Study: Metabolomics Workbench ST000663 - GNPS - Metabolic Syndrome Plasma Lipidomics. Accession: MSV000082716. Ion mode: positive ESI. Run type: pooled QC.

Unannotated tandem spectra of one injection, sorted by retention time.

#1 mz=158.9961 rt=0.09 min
mz <- c(98.9703, 71.9487, 54.9845, 56.9638, 116.9792)
intensity <- c(100, 12, 11, 6, 5)

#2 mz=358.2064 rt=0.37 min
mz <- c(341.0741, 341.1609, 256.9485, 103.0329, 133.0778, 87.0397, 274.9604, 323.1088, 89.0538, 152.0525, 323.1479, 229.0288, 305.0985, 177.0994)
intensity <- c(100, 42, 13, 7, 6, 4, 4, 4, 4, 3, 3, 3, 3, 3)

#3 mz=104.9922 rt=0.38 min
mz <- c(64.0142, 104.9905, 77.0361, 61.0767, 59.0647, 58.0668)
intensity <- c(100, 27, 7, 6, 5, 5)

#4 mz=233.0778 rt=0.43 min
mz <- c(233.0764, 91.0527)
intensity <- c(100, 5)

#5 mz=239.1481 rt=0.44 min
mz <- c(163.0744, 222.1109, 105.0355, 162.1010, 221.1528, 98.9729, 57.0361, 204.1036, 133.0867)
intensity <- c(100, 69, 66, 47, 41, 27, 21, 20, 11)

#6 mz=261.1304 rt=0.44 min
mz <- c(261.1296, 158.9956, 141.0021, 98.9792, 168.0910, 142.0760, 243.1304, 99.9794, 177.0434)
intensity <- c(100, 19, 12, 9, 9, 5, 5, 4, 2)

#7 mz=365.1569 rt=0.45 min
mz <- c(365.1616, 347.1776, 347.0224, 244.0501, 144.9196, 144.9315, 280.9100, 59.0624, 180.8988)
intensity <- c(100, 22, 13, 8, 6, 6, 6, 3, 2)

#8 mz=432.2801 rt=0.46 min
mz <- c(415.2589, 432.2751, 415.2267, 133.0873, 397.2051, 208.1554, 414.3092, 119.0907, 239.1047, 89.0592, 221.1381, 177.1111)
intensity <- c(100, 94, 38, 20, 16, 16, 11, 9, 8, 8, 4, 4)

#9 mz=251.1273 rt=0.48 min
mz <- c(149.0232, 209.1120, 177.0544, 209.1202, 153.0558, 233.1641, 216.1152, 214.9570, 139.0374, 107.0953, 233.1129, 233.1258, 135.0467, 59.0620)
intensity <- c(100, 45, 29, 25, 20, 18, 18, 18, 14, 13, 12, 12, 9, 9)

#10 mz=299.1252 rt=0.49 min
mz <- c(187.0013, 130.9375, 243.0662, 153.0121, 135.0794, 282.1219, 57.0728, 264.1198, 96.9514, 282.1491, 136.0832, 211.0589, 281.1347, 227.0440)
intensity <- c(100, 75, 26, 14, 14, 14, 13, 10, 10, 10, 10, 8, 7, 6)

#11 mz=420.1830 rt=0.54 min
mz <- c(420.1885, 385.1452, 309.1455, 309.1588, 283.1226, 119.0477, 403.1526, 325.0399, 267.1202, 385.1773, 147.0476, 147.0783, 256.9622, 192.8550)
intensity <- c(100, 92, 78, 54, 36, 35, 34, 20, 18, 17, 14, 10, 5, 4)

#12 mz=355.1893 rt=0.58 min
mz <- c(320.1746, 338.1456, 319.1738, 302.1635, 294.9461, 355.1942, 319.1613, 196.9197, 260.1431, 309.2599, 193.9199, 119.0882, 274.1342, 262.1887)
intensity <- c(100, 88, 41, 35, 28, 24, 18, 17, 16, 14, 14, 14, 13, 13)

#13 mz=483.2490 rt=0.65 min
mz <- c(483.2463, 69.0468, 415.2126, 119.0853, 423.2210, 283.1784, 246.9129, 328.8579, 275.0113, 438.8699, 394.9480, 135.0790, 302.9744, 288.1602)
intensity <- c(100, 62, 57, 40, 17, 16, 12, 9, 9, 8, 8, 7, 7, 7)

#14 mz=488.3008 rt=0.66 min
mz <- c(488.3000, 74.0981, 415.2097, 119.0849, 281.1357, 133.0651, 471.3285, 135.0785, 73.0739, 73.0816)
intensity <- c(100, 23, 14, 8, 6, 5, 4, 3, 2, 1)

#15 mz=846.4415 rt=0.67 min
mz <- c(415.2118, 432.2386, 846.4426, 119.0859, 281.1389, 135.0804)
intensity <- c(100, 42, 16, 12, 7, 3)

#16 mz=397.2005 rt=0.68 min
mz <- c(397.2056, 119.0859, 149.0234, 91.0514, 72.0900)
intensity <- c(100, 97, 15, 5, 4)

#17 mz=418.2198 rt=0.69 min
mz <- c(119.0877, 418.2140, 120.0897, 122.0974, 418.2235, 383.2476, 291.2050, 121.0913, 129.0555, 105.0735)
intensity <- c(100, 87, 80, 43, 32, 23, 13, 9, 4, 4)

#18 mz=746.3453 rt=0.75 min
mz <- c(415.2116, 432.2380, 119.0858, 281.1385, 135.0799, 416.2181, 746.3530, 397.2067)
intensity <- c(100, 53, 12, 6, 4, 3, 3, 2)

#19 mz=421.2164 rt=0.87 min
mz <- c(421.2198, 287.1478, 153.0737, 275.0118, 257.0013, 300.9929, 119.0868, 214.9525, 361.0141, 361.0424, 256.9684, 338.9694, 195.1239, 109.0464)
intensity <- c(100, 16, 11, 3, 2, 2, 1, 1, 1, 1, 1, 1, 1, 1)

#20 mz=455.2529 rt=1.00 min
mz <- c(455.2506, 59.0634, 335.1852, 59.0746, 438.2714, 119.0873, 316.8793, 149.0205, 141.0930, 204.1586, 437.2349, 332.9039, 256.9728, 368.8714)
intensity <- c(100, 13, 4, 3, 3, 2, 2, 2, 2, 2, 1, 1, 1, 1)

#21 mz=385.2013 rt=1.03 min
mz <- c(133.0640, 251.1261, 273.0888, 255.1347, 102.0937, 59.0601, 105.0727, 119.0837, 98.9770, 218.9455, 59.0693, 214.9553, 174.9858)
intensity <- c(100, 59, 19, 18, 16, 12, 11, 10, 7, 7, 6, 3, 3)

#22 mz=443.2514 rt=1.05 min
mz <- c(172.9435, 338.9937, 443.2475, 278.9683, 174.9209, 130.9359, 216.9319, 256.9617, 357.0125, 320.9736, 172.9774, 59.0653, 329.0198, 322.9526)
intensity <- c(100, 93, 61, 40, 38, 29, 27, 23, 21, 19, 19, 15, 13, 13)

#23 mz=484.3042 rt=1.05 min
mz <- c(431.3539, 449.3546, 403.3486, 88.1135, 467.3692, 389.3438, 413.3323, 403.3698, 385.3468, 449.3764, 484.2996, 467.3320, 359.0233, 185.1539)
intensity <- c(100, 59, 57, 53, 50, 28, 28, 22, 22, 20, 16, 11, 9, 9)

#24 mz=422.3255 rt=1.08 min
mz <- c(422.3284, 349.0963, 214.9583, 149.1337, 387.2674)
intensity <- c(100, 34, 14, 9, 4)

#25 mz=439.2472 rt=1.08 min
mz <- c(214.9546, 256.9673, 261.1129, 119.0879, 232.9633, 422.3433, 336.9800, 337.1355, 318.9991, 258.9550, 378.9870, 168.9791, 258.9427, 133.0900)
intensity <- c(100, 96, 75, 54, 53, 48, 43, 43, 31, 28, 23, 15, 9, 7)

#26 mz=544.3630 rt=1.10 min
mz <- c(544.3629, 88.1137, 184.0730, 104.1060, 227.0840, 186.0746, 526.3123, 224.0198, 135.0838, 185.0702, 509.2966, 491.3648, 438.1921, 185.1299)
intensity <- c(100, 46, 27, 12, 10, 9, 7, 7, 6, 6, 5, 3, 3, 3)

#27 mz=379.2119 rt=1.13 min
mz <- c(214.9537, 232.9653, 256.9630, 258.9584, 172.9430, 275.0138, 214.9742, 149.0217, 154.9341, 256.8822, 198.9546, 187.9217, 319.0190, 319.1653)
intensity <- c(100, 42, 36, 35, 33, 19, 12, 12, 12, 7, 7, 6, 6, 6)

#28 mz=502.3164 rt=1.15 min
mz <- c(88.1125, 161.1356, 415.2188, 133.0858, 169.1181, 91.0567, 171.1360, 119.0868, 187.1361, 59.0617)
intensity <- c(100, 44, 22, 13, 11, 10, 7, 6, 4, 2)

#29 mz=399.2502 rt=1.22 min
mz <- c(338.9679, 299.1590, 256.9638, 135.0802, 119.0873, 208.0983, 199.0735, 264.1224, 265.1281, 381.3098, 294.9348, 356.9750, 133.0661, 136.0845)
intensity <- c(100, 45, 41, 31, 26, 26, 22, 22, 21, 20, 20, 20, 18, 13)

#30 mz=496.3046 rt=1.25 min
mz <- c(478.3201, 184.0695, 100.1110, 186.0751, 185.0822, 477.3391, 119.0836, 177.1307, 104.1098, 393.9514, 329.9720, 86.0980, 100.1196, 106.1138)
intensity <- c(100, 97, 82, 44, 31, 30, 25, 24, 19, 18, 17, 13, 11, 9)

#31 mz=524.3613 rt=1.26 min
mz <- c(524.3610, 515.8643, 515.8436, 377.1408, 133.0826, 177.1110, 88.1103, 451.1670, 247.2061, 452.7722, 186.0731, 184.0648, 89.0605, 211.1347)
intensity <- c(100, 27, 24, 12, 12, 11, 11, 11, 8, 5, 5, 5, 5, 4)

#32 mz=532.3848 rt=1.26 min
mz <- c(532.3913, 515.3633, 403.2337, 277.2179, 133.0839, 209.1200, 530.7111, 471.3345, 412.0545, 177.1134, 330.9521, 417.1720, 165.0889, 303.2446)
intensity <- c(100, 17, 7, 5, 2, 2, 2, 2, 1, 1, 1, 1, 1, 1)

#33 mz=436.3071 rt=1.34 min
mz <- c(436.3099, 419.3203, 133.0852, 274.9693, 427.8009, 247.2056, 149.0227, 401.2389, 289.9769, 356.2298, 71.0881, 256.9706, 165.0940, 57.0734)
intensity <- c(100, 34, 18, 13, 13, 10, 10, 9, 8, 6, 5, 5, 4, 4)

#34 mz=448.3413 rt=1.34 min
mz <- c(448.3407, 413.1089, 266.9980, 353.0770, 268.9769, 285.0103, 413.2978, 250.9638, 385.0748, 335.0628, 329.0168, 431.3235, 367.3281, 327.9374)
intensity <- c(100, 36, 28, 19, 17, 12, 5, 5, 4, 4, 4, 4, 3, 2)

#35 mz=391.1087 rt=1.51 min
mz <- c(149.0230, 279.1568, 225.0604, 299.0885, 207.0304, 223.0675, 281.0499, 283.0499, 224.0623, 167.0313, 299.0694, 208.0290, 209.0260, 271.1539)
intensity <- c(100, 15, 15, 15, 13, 11, 9, 7, 6, 6, 6, 5, 4, 4)

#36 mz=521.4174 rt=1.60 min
mz <- c(184.0719, 521.4191, 104.1067, 503.3297, 485.4007, 185.0788, 457.3919, 435.1880, 400.9827, 391.3607, 195.0379, 462.2560, 234.9303, 335.2114)
intensity <- c(100, 63, 35, 33, 24, 19, 16, 14, 13, 11, 8, 7, 7, 6)

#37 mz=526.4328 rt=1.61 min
mz <- c(526.4294, 327.2053, 509.4007, 200.2337, 227.1958, 524.7526, 177.1112, 89.0589, 133.0842, 163.1647, 279.2415, 509.2311, 221.1340, 467.2900)
intensity <- c(100, 33, 9, 8, 7, 6, 6, 5, 5, 3, 3, 3, 3, 3)

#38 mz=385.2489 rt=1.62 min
mz <- c(59.0632, 176.9383)
intensity <- c(100, 10)

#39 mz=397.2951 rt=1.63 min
mz <- c(397.2999, 271.1532, 121.0671, 165.0909, 89.0638, 380.2099, 150.0247, 316.9952, 147.0786, 59.0642, 149.0228, 276.9325, 256.9646, 71.0887)
intensity <- c(100, 82, 41, 37, 24, 21, 20, 14, 10, 9, 5, 4, 4, 2)

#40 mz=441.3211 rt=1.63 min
mz <- c(165.0937, 172.9372, 291.2288, 121.0672, 88.1128, 315.1786, 315.1936, 214.9509)
intensity <- c(100, 95, 27, 26, 15, 14, 14, 12)

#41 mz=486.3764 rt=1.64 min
mz <- c(486.3774, 433.3658, 469.3811, 415.3612, 415.3378, 433.2655, 423.3872, 405.3741, 395.0809, 451.3841, 409.3635, 88.1139, 95.0854, 81.0825)
intensity <- c(100, 25, 22, 11, 6, 5, 5, 5, 5, 4, 4, 3, 2, 2)

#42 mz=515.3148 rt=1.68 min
mz <- c(515.3132, 478.3285, 104.1079, 485.7770, 431.1869, 478.2572, 313.2707, 162.9466, 475.2135, 419.1859, 376.0295, 419.2661, 240.1032, 316.9515)
intensity <- c(100, 15, 14, 8, 4, 4, 4, 3, 3, 2, 2, 2, 1, 1)

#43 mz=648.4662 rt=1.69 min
mz <- c(648.4685, 631.4366, 305.2465, 184.0757, 502.3463, 261.2240, 133.0843, 631.4650, 177.1082, 209.1136, 89.0593, 588.2864, 149.0991, 491.2797)
intensity <- c(100, 27, 6, 3, 3, 3, 3, 2, 2, 2, 2, 1, 1, 1)

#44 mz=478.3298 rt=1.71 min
mz <- c(478.3241, 419.2549, 436.1718, 183.0416, 125.0017, 147.0169)
intensity <- c(100, 19, 7, 3, 3, 1)

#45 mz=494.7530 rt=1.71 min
mz <- c(477.2125, 435.1727, 229.0035, 183.0412, 477.3547, 202.8176)
intensity <- c(100, 55, 37, 24, 6, 4)

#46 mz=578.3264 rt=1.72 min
mz <- c(578.3303, 518.3062, 104.1074, 104.1229)
intensity <- c(100, 12, 10, 3)

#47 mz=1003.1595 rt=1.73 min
mz <- c(1003.1650, 104.1106)
intensity <- c(100, 3)

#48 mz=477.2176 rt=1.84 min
mz <- c(435.1719, 229.0036, 477.2127, 183.0415, 379.1089, 165.0316, 117.0095, 147.0209, 83.0505, 159.0202, 198.9890, 460.2835)
intensity <- c(100, 74, 52, 25, 19, 17, 8, 6, 5, 4, 3, 2)

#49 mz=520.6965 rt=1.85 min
mz <- c(184.0737, 503.3067, 502.3311, 104.1079, 177.1104, 133.0860, 100.1137, 258.1158, 309.1968, 502.3964, 461.2599, 406.3624, 423.3932, 305.2711)
intensity <- c(100, 66, 19, 18, 18, 15, 10, 10, 9, 9, 7, 6, 5, 4)

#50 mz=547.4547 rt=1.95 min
mz <- c(547.4529, 323.2766, 487.3137, 305.2653, 512.3491, 487.2084, 530.3766, 456.2656, 443.3204, 425.1669, 529.3148, 487.2942, 487.0594, 487.1794)
intensity <- c(100, 66, 12, 6, 6, 6, 4, 4, 4, 4, 3, 3, 3, 3)

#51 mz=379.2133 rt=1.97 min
mz <- c(319.1933, 337.1996, 149.0255, 214.9616, 337.2345, 196.9388, 256.9559, 214.9555)
intensity <- c(100, 19, 11, 9, 6, 4, 4, 2)

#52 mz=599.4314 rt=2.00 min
mz <- c(319.1920, 435.1700, 477.1065, 393.1537, 477.1913, 374.9463, 321.2539, 557.1702, 539.1786, 372.9649, 364.1808, 104.1109)
intensity <- c(100, 86, 32, 29, 24, 21, 20, 17, 17, 7, 7, 4)

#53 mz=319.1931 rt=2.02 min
mz <- c(319.1956, 214.9543, 258.9834, 215.9485, 98.9769, 216.9555, 198.9721, 172.9466, 199.0826, 172.9373)
intensity <- c(100, 24, 9, 8, 7, 4, 4, 4, 2, 2)

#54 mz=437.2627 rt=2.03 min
mz <- c(256.9632, 316.9964, 274.9730, 437.2575, 319.1906, 377.1494, 59.0625, 292.9827, 377.0699)
intensity <- c(100, 34, 29, 24, 10, 7, 5, 4, 2)

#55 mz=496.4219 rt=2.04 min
mz <- c(184.0726, 496.4211, 478.3292, 283.1742, 104.1074, 89.0621, 133.0854, 177.1097, 86.0993, 479.3750, 479.3979, 125.0019, 419.2617, 281.1539)
intensity <- c(100, 45, 44, 31, 22, 10, 7, 6, 6, 6, 4, 4, 3, 3)

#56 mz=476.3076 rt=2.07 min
mz <- c(476.3014, 459.2751, 281.0626, 223.0500, 281.0424, 234.8897, 133.0844, 252.0518)
intensity <- c(100, 23, 11, 10, 7, 7, 5, 3)

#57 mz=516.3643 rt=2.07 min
mz <- c(516.3643, 457.2932, 413.2583, 312.3824, 104.1087, 321.1991, 161.0175)
intensity <- c(100, 66, 17, 7, 5, 3, 2)

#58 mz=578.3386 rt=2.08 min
mz <- c(388.9805, 578.3409, 406.9947, 483.0571, 450.9972, 543.1603, 469.0061, 328.9510, 389.0018, 534.1200, 326.9709, 328.9306)
intensity <- c(100, 22, 16, 15, 14, 12, 11, 7, 7, 6, 4, 2)

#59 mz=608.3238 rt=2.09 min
mz <- c(608.3214, 445.1955, 573.4503, 546.3258, 463.2008, 591.4612, 492.2891, 104.1050, 548.2920, 88.1161, 162.9442, 184.0723, 461.2422)
intensity <- c(100, 11, 11, 9, 8, 6, 4, 3, 3, 3, 2, 1, 1)

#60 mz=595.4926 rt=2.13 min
mz <- c(184.0744, 577.4958, 414.9602, 560.4865, 560.1818, 578.2002, 560.5175, 535.3129, 535.1904, 185.0808, 463.3768, 559.4922, 125.0056, 475.3056)
intensity <- c(100, 59, 56, 42, 28, 19, 19, 18, 14, 13, 13, 9, 9, 9)

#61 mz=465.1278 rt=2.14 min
mz <- c(225.0669, 299.0819, 283.0504, 465.1280, 223.0639, 281.0552, 357.0828, 357.0603, 209.0275, 283.0391, 227.0327, 372.1111, 224.0706, 282.0486)
intensity <- c(100, 95, 89, 81, 80, 63, 56, 52, 50, 38, 34, 29, 28, 27)

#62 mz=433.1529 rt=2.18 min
mz <- c(433.1510, 377.0875, 223.0529, 321.0223, 279.1144, 335.1743, 271.2087, 147.1189, 57.0726, 281.1286, 159.0768, 243.1724, 187.1140, 321.0501)
intensity <- c(100, 16, 16, 14, 13, 10, 7, 6, 4, 4, 3, 3, 3, 3)

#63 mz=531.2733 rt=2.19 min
mz <- c(531.2702, 119.0859, 133.0629, 397.2086, 263.1286, 235.1479, 411.1815, 307.1223, 117.0740, 237.1589, 199.1105, 145.0997, 119.1059, 411.1633)
intensity <- c(100, 67, 11, 10, 8, 6, 6, 5, 3, 3, 2, 2, 2, 2)

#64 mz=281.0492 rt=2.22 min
mz <- c(281.0521, 248.9879, 159.0375, 265.0139, 191.0007, 73.0511, 267.0016, 219.0495, 265.0316, 98.9773)
intensity <- c(100, 31, 15, 14, 12, 10, 9, 5, 4, 3)

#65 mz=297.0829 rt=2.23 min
mz <- c(281.0442, 248.9896, 265.0162, 174.8960)
intensity <- c(100, 33, 12, 5)

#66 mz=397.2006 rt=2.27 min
mz <- c(149.0270, 296.1933, 380.2125, 256.9633, 250.0792, 150.0285, 119.0849, 314.2058, 313.1997, 295.2077, 314.2208, 295.1920, 262.1451, 296.2070)
intensity <- c(100, 74, 53, 48, 45, 42, 38, 36, 23, 22, 15, 15, 14, 12)

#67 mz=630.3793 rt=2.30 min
mz <- c(630.3761, 531.2770, 281.0450, 297.0817, 119.0878, 595.1296, 517.0065, 355.0697, 531.2906, 373.1047, 133.0616, 100.1112, 595.1705, 184.0711)
intensity <- c(100, 19, 17, 12, 9, 9, 8, 6, 5, 4, 3, 3, 3, 2)

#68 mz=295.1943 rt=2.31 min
mz <- c(295.1943, 221.1146, 277.2118, 203.0870, 57.0735, 56.9712, 253.0431, 56.9658, 211.1358)
intensity <- c(100, 8, 5, 4, 2, 2, 1, 1, 1)

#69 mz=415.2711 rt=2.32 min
mz <- c(295.1940, 313.2051, 355.2160, 373.2255, 303.0822, 355.2575)
intensity <- c(100, 51, 34, 10, 5, 3)

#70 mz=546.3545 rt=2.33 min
mz <- c(546.3581, 487.2818, 341.3107, 146.9789, 229.0788, 529.3684, 397.1902)
intensity <- c(100, 49, 15, 8, 5, 4, 3)

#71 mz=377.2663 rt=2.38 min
mz <- c(256.9634, 377.2677, 274.9736, 98.9753, 214.9556, 316.9878, 317.0223, 292.9857, 316.8960, 335.0314)
intensity <- c(100, 37, 29, 6, 6, 4, 4, 3, 2, 2)

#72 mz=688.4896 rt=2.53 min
mz <- c(688.4967, 653.4626, 483.3680, 397.2223, 415.2326, 227.1281, 671.4719, 184.0733, 171.1013, 628.3408, 125.0965, 626.4565, 245.1366, 465.3566)
intensity <- c(100, 68, 47, 40, 36, 21, 18, 7, 6, 4, 2, 2, 2, 2)

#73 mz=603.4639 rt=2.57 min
mz <- c(321.2126, 603.4624, 395.1783, 483.1753, 437.1903, 339.2216, 413.1869, 455.2021, 501.1660, 543.2255, 323.2745, 543.1978, 541.3607, 481.1198)
intensity <- c(100, 84, 80, 51, 50, 38, 36, 35, 20, 17, 16, 15, 12, 11)

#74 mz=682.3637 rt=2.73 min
mz <- c(682.3615, 637.3058, 581.2454, 525.1895, 393.0898, 525.1635, 620.1568, 680.1384, 659.3060, 637.2397, 659.2643)
intensity <- c(100, 26, 13, 3, 1, 1, 1, 1, 1, 1, 1)

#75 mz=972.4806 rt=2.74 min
mz <- c(637.3050, 654.3308, 972.4821, 581.2421)
intensity <- c(100, 28, 16, 12)

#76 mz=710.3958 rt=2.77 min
mz <- c(710.3903, 74.0975, 637.3043, 650.4062, 303.1402, 606.1710, 581.2388, 184.0746, 675.2318, 650.1748, 542.1848, 655.3257, 650.2846, 650.3314)
intensity <- c(100, 12, 11, 7, 7, 4, 4, 4, 3, 3, 3, 2, 2, 2)

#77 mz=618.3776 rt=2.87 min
mz <- c(618.3792, 88.1135, 531.2792, 583.1171, 601.1742, 582.4327, 505.0868, 281.0571, 583.4204, 397.1994, 557.9769, 467.9827, 386.9742, 384.9917)
intensity <- c(100, 40, 10, 9, 5, 4, 4, 4, 4, 4, 3, 3, 2, 2)

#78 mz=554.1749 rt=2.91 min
mz <- c(371.1025, 355.0709, 223.0625, 281.0492, 554.1808, 266.9971, 285.0090, 207.0313, 297.0931)
intensity <- c(100, 79, 25, 22, 21, 14, 7, 5, 3)

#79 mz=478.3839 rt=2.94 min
mz <- c(88.1125, 478.3873, 371.0936, 461.2965, 460.3795, 461.2779, 309.2167)
intensity <- c(100, 86, 17, 17, 13, 8, 3)

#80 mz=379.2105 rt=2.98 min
mz <- c(214.9549, 256.9642, 294.9577, 293.0254, 232.9594, 149.0241, 275.0095, 232.9734, 172.9394, 258.9373, 196.9381)
intensity <- c(100, 40, 13, 10, 9, 8, 6, 6, 5, 3, 3)

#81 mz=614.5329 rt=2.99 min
mz <- c(281.2455, 317.2709, 299.2596, 597.5158, 263.2396, 614.5383, 579.4988, 579.1678, 415.2518, 245.2321, 561.4944, 561.4708, 207.1777, 189.1684)
intensity <- c(100, 98, 49, 46, 36, 34, 32, 20, 13, 10, 10, 10, 7, 7)

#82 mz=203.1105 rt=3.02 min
mz <- c(101.0087, 83.0010, 203.1077, 143.0575, 119.0145, 143.0176, 161.1035, 144.0520, 161.0329, 143.0872, 141.0685, 161.0444, 161.0659, 143.0374)
intensity <- c(100, 88, 50, 47, 37, 24, 17, 13, 12, 9, 9, 7, 7, 6)

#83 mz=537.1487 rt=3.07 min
mz <- c(371.0999, 355.0687, 223.0632, 266.9960, 281.0490, 285.0078, 207.0270, 281.0652, 477.1743, 268.9737, 267.0095, 465.3864)
intensity <- c(100, 80, 26, 16, 12, 9, 6, 5, 5, 4, 3, 2)

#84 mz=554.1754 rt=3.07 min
mz <- c(371.1015, 355.0702, 223.0633, 281.0515, 266.9989, 554.1755, 537.1483, 207.0321, 297.0820, 285.0091, 225.0422, 299.0613, 519.1358, 341.0175)
intensity <- c(100, 82, 35, 25, 20, 20, 10, 8, 8, 7, 6, 6, 5, 4)

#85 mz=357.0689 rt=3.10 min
mz <- c(357.0656, 268.9901, 252.9647, 266.9948, 73.0481, 251.9679, 270.9690)
intensity <- c(100, 46, 28, 11, 9, 7, 4)

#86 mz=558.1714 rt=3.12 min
mz <- c(373.1011, 375.1009, 357.0663, 558.1703, 225.0608, 359.0719, 374.1013, 268.9964, 223.0649, 283.0497, 282.0596, 371.1114, 358.0643, 355.0641)
intensity <- c(100, 91, 84, 67, 64, 47, 33, 26, 23, 23, 23, 22, 21, 19)

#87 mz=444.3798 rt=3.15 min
mz <- c(444.3849, 172.9467, 175.9214, 59.0626, 340.0190, 296.0251, 130.9297, 384.0118, 310.2094, 219.9090, 172.9409)
intensity <- c(100, 13, 13, 12, 8, 8, 7, 6, 5, 4, 4)

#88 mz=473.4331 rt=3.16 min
mz <- c(413.2592, 88.1137, 393.2011, 413.0365, 311.0283, 59.0661)
intensity <- c(100, 81, 26, 7, 6, 2)

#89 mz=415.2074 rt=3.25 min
mz <- c(415.2102, 256.9630)
intensity <- c(100, 6)

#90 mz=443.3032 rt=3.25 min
mz <- c(323.2258, 341.2382, 383.2455, 309.2113, 327.2204, 401.2581, 359.2541)
intensity <- c(100, 40, 36, 22, 12, 10, 5)

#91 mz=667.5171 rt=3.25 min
mz <- c(667.5174, 323.2249, 607.4954, 341.2393, 309.2074, 625.5024, 327.2192, 581.2738, 383.2601, 383.2415, 323.2744, 365.2347, 625.5195, 607.3702)
intensity <- c(100, 53, 43, 40, 17, 9, 9, 5, 5, 4, 3, 2, 2, 2)
